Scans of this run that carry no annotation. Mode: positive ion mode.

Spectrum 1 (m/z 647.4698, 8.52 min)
121.018; 83
149.019; 83
175.109; 77
178.968; 73
189.050; 75
254.818; 90
269.164; 98
276.092; 94
281.132; 95
300.886; 75
323.180; 78
360.259; 92
369.054; 100
388.407; 101
406.801; 83
472.797; 75
486.787; 73
519.307; 91
611.497; 78
626.492; 75
626.557; 73
647.465; 1000

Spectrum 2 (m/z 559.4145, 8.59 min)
122.070; 117
138.915; 92
142.860; 91
142.936; 108
158.967; 99
178.041; 92
179.109; 105
198.869; 103
206.004; 91
219.135; 119
253.085; 91
269.327; 133
322.319; 103
322.870; 162
335.211; 94
348.906; 108
398.104; 92
420.804; 94
431.366; 108
501.279; 98
513.246; 99
559.419; 1000

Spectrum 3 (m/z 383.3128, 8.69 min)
80.951; 72
96.086; 63
97.066; 53
107.048; 57
118.073; 53
178.113; 60
186.221; 57
191.111; 68
200.141; 52
214.253; 219
243.206; 51
295.186; 68
301.293; 52
302.803; 60
303.296; 58
313.200; 155
324.278; 64
327.893; 57
331.211; 63
333.257; 60
350.233; 71
383.313; 1000

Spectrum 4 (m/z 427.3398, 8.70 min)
121.064; 94
133.048; 95
146.090; 109
151.009; 104
162.995; 82
184.887; 92
224.910; 82
227.053; 82
250.159; 98
263.077; 106
267.113; 96
273.180; 92
295.196; 127
324.327; 132
325.181; 101
325.334; 86
350.996; 98
358.205; 88
371.215; 102
373.217; 86
425.189; 102
427.339; 1000

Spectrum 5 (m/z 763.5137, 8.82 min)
84.092; 83
101.043; 91
101.071; 1000
102.070; 139
251.015; 89
265.109; 109
285.005; 86
288.989; 78
333.020; 84
385.415; 81
434.244; 111
502.437; 78
504.881; 96
521.184; 78
527.904; 84
600.141; 78
607.394; 94
620.392; 94
663.455; 118
685.425; 100
747.405; 94
761.569; 81

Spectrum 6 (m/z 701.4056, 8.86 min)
109.098; 145
137.031; 126
159.012; 126
165.087; 116
179.104; 132
285.015; 134
302.792; 118
311.105; 124
365.214; 149
400.865; 132
483.534; 128
495.266; 304
509.461; 141
534.847; 116
551.327; 155
607.390; 155
607.546; 130
663.446; 118
683.229; 132
685.443; 128
699.482; 153
701.407; 1000

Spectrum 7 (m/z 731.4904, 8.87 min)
607.414; 25
648.429; 21
663.454; 31
685.434; 22
686.354; 21
686.436; 408
686.562; 42
687.173; 24
687.441; 1000
687.573; 21
687.706; 21
688.445; 300
689.447; 82

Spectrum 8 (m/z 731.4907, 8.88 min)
170.947; 21
647.427; 29
685.441; 25
686.436; 334
687.438; 1000
688.444; 274
689.444; 70
690.891; 24
691.411; 23
705.449; 38

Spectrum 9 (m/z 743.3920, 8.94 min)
86.099; 121
118.049; 87
147.084; 125
180.004; 89
206.127; 94
261.155; 80
266.243; 78
324.822; 80
376.276; 78
432.167; 97
604.483; 94
651.596; 80
663.455; 83
675.354; 83
685.432; 1000
685.505; 213
686.435; 433
686.509; 116
687.446; 169
727.478; 80
740.774; 116
743.389; 98

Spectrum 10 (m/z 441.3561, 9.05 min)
111.883; 137
116.972; 211
185.010; 176
191.140; 196
230.061; 160
246.088; 325
262.055; 211
271.105; 178
278.086; 217
280.076; 333
344.670; 247
345.157; 147
346.161; 139
352.677; 804
353.178; 1000
353.677; 460
354.177; 483
374.194; 149
403.194; 325
438.503; 245
439.513; 139
441.351; 779

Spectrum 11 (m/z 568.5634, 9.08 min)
85.050; 225
102.093; 169
116.961; 143
158.967; 180
213.013; 163
236.968; 178
273.127; 143
283.258; 428
284.295; 432
285.298; 198
292.895; 151
292.919; 151
311.294; 490
312.323; 305
313.331; 265
327.232; 163
345.295; 156
373.220; 143
385.154; 136
390.851; 149
565.608; 138
568.562; 1000

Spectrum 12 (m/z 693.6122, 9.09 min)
90.974; 93
107.083; 93
121.012; 103
124.085; 88
159.082; 88
166.064; 93
216.927; 88
231.066; 88
301.089; 96
439.312; 219
496.251; 92
608.391; 95
622.016; 89
664.917; 88
674.305; 114
675.595; 297
676.603; 141
676.816; 89
677.610; 133
691.459; 151
691.591; 89
693.610; 1000

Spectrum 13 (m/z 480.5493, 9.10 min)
133.089; 118
137.016; 108
137.128; 136
147.125; 102
155.098; 93
173.150; 104
184.892; 118
197.813; 102
216.930; 96
228.227; 134
235.249; 112
257.997; 93
263.041; 98
275.112; 118
311.291; 126
325.209; 98
343.181; 116
349.084; 130
353.162; 93
435.301; 124
477.481; 93
480.547; 1000

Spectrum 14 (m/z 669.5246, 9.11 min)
115.087; 159
121.013; 146
169.088; 138
184.893; 148
194.995; 268
197.006; 185
228.995; 205
239.118; 272
309.232; 154
339.223; 356
442.217; 169
507.410; 638
508.419; 159
553.330; 138
554.341; 177
599.950; 138
610.386; 207
652.530; 209
666.459; 169
667.417; 242
667.526; 146
669.529; 1000

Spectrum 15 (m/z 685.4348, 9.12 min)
685.435; 1000

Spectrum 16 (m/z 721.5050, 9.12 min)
129.064; 29
209.060; 28
339.194; 29
374.185; 31
414.285; 31
439.207; 40
495.142; 27
495.265; 95
496.269; 61
551.325; 169
552.324; 50
579.527; 28
607.380; 112
608.394; 37
609.386; 38
653.531; 28
663.457; 78
664.444; 43
685.435; 1000
685.522; 57
686.440; 54
721.512; 34

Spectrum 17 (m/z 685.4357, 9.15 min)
685.309; 6
685.435; 1000

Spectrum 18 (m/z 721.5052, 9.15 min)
117.092; 37
153.000; 33
267.256; 33
273.111; 33
371.958; 36
439.201; 35
471.907; 36
495.265; 126
551.328; 133
552.331; 50
607.393; 87
608.399; 68
608.507; 36
637.551; 32
663.456; 111
664.455; 60
685.184; 38
685.435; 1000
685.671; 38
686.438; 47
703.437; 67
719.612; 52

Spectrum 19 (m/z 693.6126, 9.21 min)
90.980; 111
99.110; 84
115.087; 128
116.068; 126
117.073; 95
137.014; 94
147.116; 77
159.077; 142
189.055; 75
218.923; 79
281.176; 104
330.175; 76
335.328; 76
375.247; 76
439.322; 171
495.279; 93
648.039; 89
675.611; 212
676.608; 99
677.604; 147
691.472; 86
693.615; 1000

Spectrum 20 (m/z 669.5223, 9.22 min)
95.089; 157
104.995; 179
109.063; 144
220.998; 146
226.957; 144
267.088; 226
305.156; 155
339.229; 746
339.270; 252
340.233; 197
417.215; 201
441.219; 144
496.263; 248
497.282; 272
507.414; 697
508.420; 378
583.406; 161
602.495; 150
625.497; 144
667.401; 358
667.531; 217
669.525; 1000

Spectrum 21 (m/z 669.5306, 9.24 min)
103.079; 138
125.095; 142
171.019; 140
253.133; 142
283.146; 223
339.228; 469
341.229; 231
349.145; 148
361.041; 150
442.223; 144
491.948; 140
507.423; 769
508.422; 205
509.427; 432
649.314; 144
653.504; 152
667.412; 572
667.471; 154
667.504; 178
667.542; 225
667.552; 174
669.529; 1000

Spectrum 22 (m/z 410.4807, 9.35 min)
109.037; 53
109.126; 54
114.097; 48
119.089; 49
149.133; 47
176.989; 50
179.194; 51
189.129; 48
201.103; 60
214.258; 115
215.263; 58
219.176; 52
243.289; 127
255.079; 52
268.135; 48
271.082; 50
281.187; 51
294.122; 56
327.241; 70
366.369; 59
408.245; 54
410.483; 1000

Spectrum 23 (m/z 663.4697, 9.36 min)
87.052; 57
95.052; 54
225.065; 53
307.120; 69
363.202; 53
377.297; 54
383.152; 126
385.160; 54
439.213; 364
440.218; 202
441.227; 51
495.278; 1000
496.282; 408
497.285; 94
551.339; 534
552.343; 322
553.346; 95
607.402; 292
608.408; 142
661.516; 74
661.564; 115
663.477; 114

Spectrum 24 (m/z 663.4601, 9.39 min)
137.009; 77
147.119; 89
307.122; 65
327.138; 60
363.168; 76
383.145; 219
384.139; 85
439.206; 353
440.217; 287
495.202; 63
495.270; 1000
496.276; 160
497.277; 64
551.330; 623
551.747; 63
552.335; 238
553.350; 75
607.400; 334
608.401; 192
661.477; 67
661.614; 68
663.459; 170

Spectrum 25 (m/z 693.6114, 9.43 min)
87.049; 106
184.980; 76
221.171; 238
255.052; 79
329.165; 79
377.316; 103
412.975; 76
439.319; 198
462.326; 93
481.106; 90
626.362; 88
634.082; 90
635.099; 78
675.405; 80
675.592; 189
676.614; 119
676.627; 83
677.600; 88
690.757; 76
691.461; 129
691.518; 176
693.615; 1000

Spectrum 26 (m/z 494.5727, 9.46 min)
102.135; 79
168.985; 69
183.182; 78
213.014; 77
216.876; 88
232.854; 85
236.890; 73
237.181; 86
245.117; 78
251.126; 77
260.040; 102
271.330; 77
324.825; 72
338.004; 78
340.105; 79
343.836; 84
414.333; 81
426.815; 104
437.227; 72
465.164; 89
492.139; 78
494.574; 1000

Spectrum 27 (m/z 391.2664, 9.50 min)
95.087; 72
97.008; 113
105.067; 68
116.952; 70
122.021; 72
126.967; 79
130.951; 70
149.019; 1000
149.087; 67
150.018; 93
155.013; 78
167.026; 76
184.883; 120
196.968; 88
279.148; 136
281.164; 95
317.228; 75
374.267; 83
389.180; 68
389.241; 103
389.320; 99
391.266; 412

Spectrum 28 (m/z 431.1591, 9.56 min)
83.080; 116
158.957; 182
177.146; 116
178.994; 241
194.981; 266
197.007; 243
212.995; 223
214.978; 207
228.986; 130
261.103; 139
283.067; 118
315.187; 116
327.231; 129
335.725; 127
373.226; 157
387.165; 118
415.125; 191
424.227; 127
428.365; 137
429.177; 139
429.218; 141
431.161; 1000

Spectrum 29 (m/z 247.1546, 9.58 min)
97.054; 61
107.052; 118
124.081; 1000
125.087; 69
126.082; 61
130.035; 66
135.072; 78
148.081; 279
149.083; 206
150.094; 74
152.021; 64
153.961; 69
160.967; 73
162.099; 73
165.112; 66
174.063; 82
180.911; 59
201.017; 62
203.059; 69
204.095; 65
206.131; 71
229.911; 72

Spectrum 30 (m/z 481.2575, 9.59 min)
87.080; 109
90.972; 99
95.078; 101
100.103; 136
130.030; 101
151.135; 109
163.022; 183
174.979; 136
174.998; 116
184.884; 134
198.853; 101
202.893; 105
213.020; 111
221.191; 132
227.014; 103
241.136; 130
256.317; 113
277.024; 134
301.789; 107
443.303; 115
479.316; 134
481.259; 1000

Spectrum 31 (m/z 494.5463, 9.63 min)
114.087; 67
166.024; 58
172.850; 63
184.880; 63
185.982; 57
233.062; 56
242.271; 89
251.865; 57
270.303; 100
271.298; 57
274.794; 68
288.789; 99
298.340; 62
312.297; 63
318.780; 58
336.784; 106
437.177; 58
444.795; 109
453.305; 57
469.301; 62
476.255; 57
494.544; 1000

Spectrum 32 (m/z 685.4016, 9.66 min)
87.056; 30
97.005; 27
115.031; 23
172.107; 25
223.046; 23
225.022; 24
229.996; 27
281.102; 25
341.283; 25
345.146; 27
414.160; 26
453.762; 23
504.371; 26
510.775; 23
630.384; 25
630.519; 24
682.464; 26
682.526; 26
683.409; 27
683.453; 46
683.558; 34
685.401; 1000

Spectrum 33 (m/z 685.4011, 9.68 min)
93.066; 25
100.958; 29
137.066; 39
139.993; 26
173.011; 32
189.040; 29
220.976; 23
266.159; 26
307.214; 29
315.174; 24
343.206; 24
344.750; 27
355.256; 26
359.012; 23
418.703; 23
559.011; 30
577.486; 27
579.796; 23
656.481; 28
662.888; 26
683.411; 37
685.401; 1000

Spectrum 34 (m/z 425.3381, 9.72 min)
109.099; 161
116.963; 163
131.912; 154
142.993; 396
157.010; 137
159.971; 173
161.016; 141
170.986; 244
171.984; 150
173.001; 182
181.021; 141
181.043; 203
185.002; 178
188.996; 428
191.007; 137
232.060; 195
254.048; 150
259.088; 141
324.314; 214
326.120; 146
341.176; 156
425.337; 1000

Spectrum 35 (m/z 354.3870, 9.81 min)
79.057; 15
81.074; 22
88.079; 23
102.096; 15
114.098; 17
116.114; 21
134.844; 16
144.143; 39
150.983; 21
153.047; 18
158.159; 26
186.190; 21
203.115; 15
222.093; 18
242.178; 20
284.242; 29
284.306; 449
285.312; 100
286.311; 42
312.344; 17
339.248; 17
354.386; 1000

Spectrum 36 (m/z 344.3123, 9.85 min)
96.089; 41
97.070; 36
107.980; 35
117.079; 40
135.049; 38
149.035; 40
191.160; 43
194.766; 37
202.020; 43
217.156; 41
219.998; 41
234.982; 36
283.272; 76
289.160; 47
308.153; 41
328.281; 131
329.286; 55
329.331; 42
332.292; 36
342.285; 63
342.334; 36
344.312; 1000

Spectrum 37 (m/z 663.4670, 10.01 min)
133.088; 97
136.063; 102
150.095; 101
311.302; 108
341.307; 132
344.303; 97
383.150; 323
384.157; 97
432.223; 101
439.214; 506
440.214; 210
495.279; 1000
495.364; 151
496.278; 523
497.287; 136
521.415; 108
551.344; 747
552.340; 183
607.398; 406
608.406; 186
609.414; 102
661.468; 173

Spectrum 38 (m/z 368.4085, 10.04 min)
86.097; 323
95.092; 419
96.940; 281
124.094; 226
150.109; 277
175.029; 230
177.012; 277
199.038; 300
199.972; 489
200.215; 558
233.019; 244
239.164; 240
255.069; 230
256.121; 230
256.273; 258
267.159; 350
285.033; 253
321.134; 272
323.231; 548
324.380; 235
325.339; 235
368.410; 1000

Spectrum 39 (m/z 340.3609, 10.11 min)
79.060; 145
86.065; 92
116.113; 88
120.110; 97
130.122; 88
143.002; 97
144.136; 103
148.118; 94
177.130; 94
181.166; 94
189.162; 100
195.069; 89
203.031; 89
209.135; 92
214.222; 91
216.076; 91
228.238; 151
257.258; 117
284.295; 98
295.012; 98
338.352; 212
340.361; 1000

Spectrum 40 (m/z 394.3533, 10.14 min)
106.068; 6
131.005; 6
133.088; 9
134.098; 255
135.102; 28
148.117; 7
150.071; 7
189.010; 7
282.233; 8
322.259; 31
323.265; 49
324.268; 9
336.269; 6
355.252; 7
378.332; 6
379.314; 8
394.353; 1000

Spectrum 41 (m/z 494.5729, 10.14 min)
95.081; 61
109.102; 60
116.053; 73
141.018; 60
196.106; 61
212.238; 176
222.230; 63
230.248; 186
242.291; 63
318.803; 112
321.252; 66
336.817; 61
342.805; 73
355.039; 61
408.794; 60
421.938; 70
442.813; 60
442.907; 60
459.819; 65
472.291; 63
492.307; 111
494.572; 1000

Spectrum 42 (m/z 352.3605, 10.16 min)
75.999; 51
86.097; 166
88.113; 79
106.034; 54
118.979; 61
121.101; 65
137.100; 59
139.114; 66
142.126; 68
151.006; 67
158.959; 54
183.052; 55
189.003; 70
191.188; 67
208.135; 56
209.112; 61
215.151; 62
225.127; 56
295.094; 58
305.133; 55
333.290; 55
352.361; 1000

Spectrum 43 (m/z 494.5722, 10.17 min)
113.102; 64
116.860; 55
139.039; 54
151.157; 54
183.084; 55
193.166; 51
212.243; 53
223.215; 53
230.253; 127
230.289; 57
232.150; 56
242.289; 62
258.279; 63
270.314; 101
283.836; 69
311.295; 56
389.832; 60
437.195; 75
456.309; 53
464.237; 65
492.307; 89
494.571; 1000

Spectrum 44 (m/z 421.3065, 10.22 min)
121.033; 37
123.077; 36
139.036; 41
149.021; 33
169.020; 32
174.987; 36
177.158; 33
181.050; 31
184.990; 35
225.133; 38
252.051; 31
253.128; 32
309.187; 117
310.184; 33
343.210; 36
354.661; 39
365.243; 352
366.249; 167
391.270; 34
419.194; 34
419.270; 37
421.307; 1000

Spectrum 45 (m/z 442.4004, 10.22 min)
84.938; 40
144.076; 38
165.025; 38
181.072; 36
194.006; 39
195.007; 37
195.026; 34
199.078; 44
199.106; 37
201.159; 33
216.113; 35
230.160; 34
246.112; 35
258.137; 35
287.243; 34
315.096; 37
353.679; 40
386.355; 38
395.762; 45
399.170; 38
433.894; 41
442.401; 1000

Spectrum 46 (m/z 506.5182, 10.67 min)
116.998; 23
118.985; 23
123.125; 30
124.949; 25
135.114; 24
148.997; 31
158.984; 23
193.024; 31
266.164; 29
300.143; 25
327.249; 74
373.258; 26
373.997; 24
409.081; 24
434.418; 52
435.417; 35
436.343; 26
465.367; 26
465.496; 30
490.247; 26
503.399; 26
506.520; 1000

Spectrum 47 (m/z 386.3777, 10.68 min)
90.983; 45
122.066; 33
147.055; 39
184.217; 37
197.220; 46
239.086; 42
265.118; 40
275.244; 47
278.074; 38
289.209; 36
315.279; 34
316.223; 45
323.004; 38
324.202; 38
341.213; 51
342.210; 35
356.330; 40
357.371; 38
370.337; 84
371.352; 97
384.360; 50
386.377; 1000

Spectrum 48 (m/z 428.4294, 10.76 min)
99.061; 76
161.035; 42
177.026; 45
189.023; 47
195.086; 42
195.194; 61
202.018; 45
219.975; 43
233.076; 49
245.075; 44
247.221; 43
257.060; 41
295.120; 48
312.168; 51
325.378; 47
328.293; 55
335.192; 59
361.228; 45
387.298; 39
413.291; 41
425.693; 42
428.429; 1000

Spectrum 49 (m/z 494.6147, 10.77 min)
86.113; 692
205.175; 462
231.111; 436
248.160; 436
271.341; 538
275.229; 538
301.240; 444
313.227; 521
325.260; 470
329.335; 427
343.245; 453
357.267; 795
358.286; 496
361.182; 427
367.851; 479
405.336; 538
435.254; 538
448.269; 444
458.857; 453
461.869; 547
491.368; 504
492.345; 1000

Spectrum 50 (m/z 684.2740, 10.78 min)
147.083; 217
149.061; 253
193.156; 193
225.068; 491
226.080; 248
239.123; 299
267.021; 205
281.080; 248
285.042; 465
299.097; 212
300.080; 193
342.057; 195
343.029; 193
355.104; 465
356.104; 321
359.068; 1000
415.075; 210
419.032; 352
429.130; 622
430.130; 296
681.600; 198
681.676; 229

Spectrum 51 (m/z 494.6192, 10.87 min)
134.003; 784
151.806; 729
163.160; 716
197.117; 905
202.046; 689
210.136; 784
221.020; 676
225.037; 852
246.097; 824
258.125; 865
276.143; 662
297.357; 662
298.359; 905
315.245; 662
340.397; 676
364.196; 729
379.293; 662
399.834; 771
409.308; 811
437.322; 703
492.348; 1000
492.586; 959

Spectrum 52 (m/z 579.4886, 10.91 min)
122.101; 49
136.014; 43
141.035; 55
158.962; 44
183.062; 46
206.901; 37
222.176; 44
306.748; 37
309.089; 45
317.122; 42
329.240; 40
340.362; 50
341.195; 38
413.151; 44
427.291; 45
441.328; 40
451.308; 43
487.504; 49
495.158; 48
506.828; 50
570.154; 37
579.486; 1000

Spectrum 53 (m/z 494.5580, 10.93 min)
78.034; 77
94.073; 87
146.967; 82
158.967; 84
162.990; 162
171.004; 79
215.104; 107
221.002; 91
238.999; 80
248.097; 80
270.306; 109
284.944; 101
298.333; 82
315.725; 92
376.394; 86
383.345; 91
391.212; 86
448.222; 91
491.278; 173
491.322; 96
492.295; 226
494.559; 1000

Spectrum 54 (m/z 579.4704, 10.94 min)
107.963; 58
111.042; 51
135.094; 40
148.979; 46
155.023; 45
168.085; 34
175.073; 44
177.152; 44
188.073; 41
227.080; 35
276.084; 38
307.311; 39
314.235; 42
328.830; 34
343.227; 36
351.261; 42
401.343; 33
515.339; 46
523.380; 40
563.282; 40
577.500; 37
579.471; 1000

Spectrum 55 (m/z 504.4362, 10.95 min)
83.059; 90
161.128; 90
170.026; 87
189.154; 93
194.151; 87
196.103; 89
239.761; 83
250.089; 93
303.136; 113
306.214; 140
308.227; 301
335.045; 86
336.256; 360
337.256; 156
343.094; 100
376.282; 183
377.282; 102
402.742; 92
448.378; 90
502.321; 100
502.346; 107
504.435; 1000

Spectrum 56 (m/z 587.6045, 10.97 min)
142.134; 49
176.120; 31
209.120; 30
256.085; 35
271.337; 40
279.253; 33
284.355; 36
363.133; 34
373.188; 33
383.874; 31
406.821; 32
411.171; 34
451.189; 34
490.728; 34
497.210; 32
534.251; 35
545.428; 35
561.295; 31
584.437; 36
584.567; 35
585.591; 47
587.605; 1000

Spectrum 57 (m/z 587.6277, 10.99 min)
133.002; 29
191.095; 25
238.051; 29
244.993; 25
252.206; 27
282.047; 26
283.130; 26
328.203; 31
366.122; 24
376.369; 26
389.894; 37
407.999; 28
441.453; 26
469.154; 31
505.043; 24
526.393; 28
528.862; 24
545.337; 34
573.352; 29
585.554; 28
585.609; 42
587.626; 1000

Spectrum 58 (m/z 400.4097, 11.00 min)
95.072; 60
105.083; 53
123.057; 52
126.989; 69
152.084; 50
179.054; 55
194.027; 53
222.155; 50
245.205; 50
256.158; 52
268.183; 58
300.237; 59
309.224; 82
317.243; 49
353.274; 51
356.269; 53
361.251; 52
380.365; 78
381.337; 51
397.218; 52
398.383; 56
400.409; 1000

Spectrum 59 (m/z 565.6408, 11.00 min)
102.106; 95
123.059; 96
142.139; 106
162.981; 118
192.938; 87
248.196; 92
249.014; 86
281.220; 100
281.329; 406
282.316; 865
283.320; 96
299.345; 302
309.367; 289
310.350; 1000
311.355; 285
327.385; 154
328.383; 109
377.287; 89
404.166; 87
429.123; 86
563.449; 109
565.634; 120

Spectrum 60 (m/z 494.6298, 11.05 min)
90.990; 497
111.136; 314
153.112; 484
155.044; 302
158.995; 440
163.016; 327
197.110; 321
239.070; 384
258.152; 384
275.121; 327
283.162; 302
357.917; 308
358.967; 365
366.215; 371
380.202; 365
389.186; 365
421.226; 377
437.251; 314
477.884; 415
491.366; 1000
491.600; 365
492.361; 616

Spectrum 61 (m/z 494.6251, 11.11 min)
110.038; 852
125.113; 648
158.984; 977
199.073; 580
230.868; 580
301.209; 682
302.847; 648
303.262; 602
307.201; 727
312.355; 591
325.845; 580
327.275; 534
329.274; 614
359.119; 546
367.836; 818
371.268; 716
380.158; 648
387.124; 614
440.877; 682
451.418; 659
491.351; 898
492.359; 1000

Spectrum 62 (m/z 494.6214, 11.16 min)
80.959; 856
137.074; 491
155.011; 606
158.979; 1000
189.068; 548
203.958; 529
206.064; 606
212.167; 491
253.116; 500
271.335; 500
301.171; 491
315.238; 654
403.261; 500
409.292; 606
445.415; 577
465.164; 548
472.508; 567
474.415; 529
477.884; 644
478.203; 577
491.358; 769
492.363; 981

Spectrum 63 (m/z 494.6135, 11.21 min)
121.111; 500
156.198; 482
172.133; 509
176.086; 700
178.007; 482
222.816; 509
223.157; 564
268.282; 582
287.042; 446
338.186; 446
346.281; 464
357.235; 691
374.289; 491
405.222; 591
409.088; 473
415.465; 518
429.056; 455
450.229; 573
459.864; 809
476.879; 609
491.341; 700
492.348; 1000

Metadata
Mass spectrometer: maXis
Study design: Bacterial isolates from the International Space Station were extracted with 50% methanol and profiled by C18 LC-MS/MS in positive mode. The study pairs metabolomic data with metagenomes of each isolate. Runs include isolate samples, solvent and resuspension buffer blanks.
This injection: method: C18 reversed phase, positive mode, maXis Impact; run type: blank
Title: Metabolome vs Metagenome Project
